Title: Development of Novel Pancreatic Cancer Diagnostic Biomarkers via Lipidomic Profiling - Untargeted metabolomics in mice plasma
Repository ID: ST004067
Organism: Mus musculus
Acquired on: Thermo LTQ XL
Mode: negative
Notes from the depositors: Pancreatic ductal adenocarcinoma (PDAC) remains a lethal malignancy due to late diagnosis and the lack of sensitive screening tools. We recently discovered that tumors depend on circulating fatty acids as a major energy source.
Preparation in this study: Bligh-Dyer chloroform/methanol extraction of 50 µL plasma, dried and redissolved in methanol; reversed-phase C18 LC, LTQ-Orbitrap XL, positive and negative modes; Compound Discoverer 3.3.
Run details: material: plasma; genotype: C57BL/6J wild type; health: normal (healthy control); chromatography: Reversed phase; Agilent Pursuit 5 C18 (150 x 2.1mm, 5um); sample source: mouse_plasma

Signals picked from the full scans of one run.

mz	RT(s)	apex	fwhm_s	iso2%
115.3	288	3.1e5	2	-
857.5	289	1.5e6	6	-
477.3	289	5.4e5	6	-
342.3	289	4.4e5	5	-
465.3	290	9.0e5	5	-
77.2	290	2.3e5	8	-
281.2	291	9.8e5	2	-
833.5	291	8.4e5	5	-
883.5	291	4.3e5	4	-
325.2	291	3.5e5	7	-
311.2	291	3.4e5	6	-
404.3	291	3.0e5	6	-
339.2	291	2.9e5	3	-
539.3	291	2.8e5	6	-
115.3	291	3.6e5	5	-
145.9	292	3.0e5	15	-
115.3	292	2.0e5	3	-
115.3	292	3.7e5	8	-
77.2	292	2.6e5	7	-
93.4	292	2.4e5	9	-
191.0	293	2.6e5	2	-
369.3	294	3.3e5	15	-
341.3	295	3.8e5	15	-
383.4	295	2.3e5	5	-
313.3	295	1.6e5	3	-
283.0	295	1.6e5	2	-
395.3	296	2.3e5	2	-
173.0	296	1.5e5	2	-
309.2	299	4.2e5	5	-
375.3	299	1.3e6	4	-
391.3	300	1.4e7	4	4
411.3	300	1.1e6	5	-
379.3	300	6.8e5	5	-
413.3	300	4.0e5	5	-
377.3	300	1.9e6	5	-
427.3	300	1.1e6	4	-
429.2	300	4.0e5	3	-
897.5	300	3.1e5	3	-
489.3	301	1.1e6	4	-
354.3	301	7.3e5	4	-
310.3	301	3.1e5	9	-
402.3	303	2.3e5	3	-
421.3	303	3.4e5	3	-
873.5	304	1.8e5	5	-
417.3	304	3.2e5	3	-
93.4	305	1.8e5	4	-
849.5	306	2.4e5	5	-
899.5	306	1.6e5	3	-
885.5	309	1.7e6	9	16
145.9	309	3.4e5	7	-
77.2	309	3.1e5	14	-
106.1	309	2.0e5	8	-
373.6	309	1.5e5	7	-
190.6	309	1.4e5	5	-
101.0	309	1.3e5	5	-
115.3	309	4.3e5	19	-
77.2	309	2.2e5	5	-
93.4	309	1.6e5	7	-
325.2	311	1.5e5	10	-
489.3	311	1.1e6	4	-
354.3	311	8.9e5	4	-
861.5	311	2.3e5	8	-
311.2	312	1.6e5	11	-
339.2	312	1.4e5	10	-
881.5	312	1.8e5	2	-
337.3	314	2.8e5	10	-
369.3	315	1.4e6	2	-
503.3	316	8.8e6	5	4
368.3	317	6.1e6	5	-
324.3	317	2.7e6	5	-
370.3	319	6.9e5	5	-
505.3	320	6.8e5	4	-
402.3	320	3.8e5	3	-
367.2	321	6.4e5	3	-
115.3	321	5.0e5	5	-
465.3	321	4.2e5	6	-
93.4	321	3.3e5	7	-
106.1	321	2.3e5	10	-
145.9	321	4.1e5	12	-
77.2	321	2.9e5	7	-
311.2	321	2.5e5	5	-
887.6	321	2.4e5	6	-
353.3	322	4.7e5	3	-
369.3	322	3.6e5	3	-
411.4	322	2.6e5	6	-
339.2	322	1.9e5	4	-
393.3	322	5.4e5	3	-
383.4	322	3.6e5	4	-
355.3	322	3.2e5	6	-
397.4	322	3.0e5	7	-
77.2	324	1.6e5	4	-
473.3	327	2.0e5	3	-
901.5	328	5.0e5	5	-
115.3	328	3.3e5	13	-
145.9	328	2.6e5	7	-
877.5	328	2.3e5	3	-
115.3	328	2.2e5	6	-
423.3	328	2.2e5	2	-
77.2	328	2.0e5	5	-
455.3	330	1.1e6	4	-
503.3	330	7.2e5	4	-
459.3	330	1.7e5	2	-
368.3	330	4.5e5	4	-
457.3	330	3.6e5	4	-
419.3	331	1.7e7	5	4
403.3	331	1.7e6	6	-
439.3	331	1.1e6	5	-
337.3	331	5.4e5	4	-
441.3	331	3.7e5	5	-
324.3	331	1.5e5	2	-
352.3	332	4.0e5	7	-
487.3	332	3.2e5	6	-
579.4	333	1.3e5	3	-
77.2	333	1.2e5	19	-
386.3	334	1.7e5	3	-
449.3	336	9.8e5	4	-
445.3	340	4.0e6	4	5
481.3	340	1.6e5	4	-
397.4	340	1.4e5	21	-
411.4	340	1.3e5	22	-
93.4	340	1.1e5	11	-
383.4	340	1.7e5	15	-
369.3	340	1.5e5	10	-
402.3	341	1.7e5	5	-
433.3	342	8.8e5	5	-
169.0	342	1.2e5	56	-
401.3	342	1.1e5	3	-
469.3	343	2.0e5	4	-
115.3	343	1.4e5	17	-
885.5	343	9.1e4	11	-
425.4	344	9.8e4	21	-
439.4	345	7.2e4	20	-
419.3	345	4.4e5	4	-
352.3	346	1.4e6	5	-
487.3	346	8.0e5	6	-
355.3	347	8.1e4	11	-
473.3	349	6.0e5	4	-
338.3	349	1.0e6	4	-
531.4	349	9.8e4	4	-
396.3	349	8.2e4	3	-
313.3	349	5.6e4	15	-
324.3	350	5.8e4	2	-
115.3	352	9.5e4	25	-
327.3	352	5.4e4	5	-
446.4	352	5.2e4	3	-
285.2	352	6.5e4	20	-
257.2	352	6.0e4	18	-
250.1	353	5.6e4	4	-
271.2	355	5.2e4	18	-
398.3	356	1.3e5	5	-
533.3	357	6.1e4	3	-
729.6	358	1.9e5	7	-
719.6	358	1.6e5	6	-
778.6	358	7.0e4	4	-
699.6	359	7.7e4	5	-
709.6	359	5.8e4	3	-
229.2	359	5.2e4	13	-
115.3	359	4.7e4	4	-
139.0	360	5.5e4	16	-
113.0	362	1.8e5	31	-
366.3	363	3.7e5	6	-
501.3	363	2.8e5	5	-
370.3	364	8.1e4	4	-
549.3	364	1.5e5	4	-
415.3	364	7.0e4	3	-
93.4	364	6.2e4	19	-
249.0	364	5.0e4	11	-
643.6	365	2.2e5	5	29
653.6	365	2.7e5	5	-
243.2	365	5.2e4	6	-
299.3	367	5.9e4	3	-
467.3	367	5.6e4	10	-
447.3	369	1.1e5	5	-
380.4	370	8.1e5	7	-
515.4	370	5.8e5	7	-
398.3	370	2.9e5	5	-
533.3	370	1.6e5	5	-
745.5	371	9.0e4	6	-
414.3	372	2.8e5	5	-
549.3	372	1.7e5	5	-
370.3	372	1.1e5	5	-
229.2	372	4.9e4	9	-
285.2	372	4.1e4	14	-
115.3	375	4.8e4	13	-
366.3	375	2.9e5	5	-
824.5	375	3.4e4	2	-
501.3	376	2.3e5	5	-
327.3	378	4.1e4	5	-
271.2	378	3.3e4	8	-
201.1	378	3.3e4	6	-
425.4	378	3.3e4	4	-
397.4	379	3.7e4	7	-
760.6	379	2.5e4	2	-
187.1	380	3.3e4	6	-
824.5	383	4.0e4	4	-
336.4	386	4.1e4	4	-
380.4	387	1.7e6	6	3
515.4	387	9.1e5	6	6
471.4	387	3.4e4	3	-
600.5	387	2.6e4	3	-
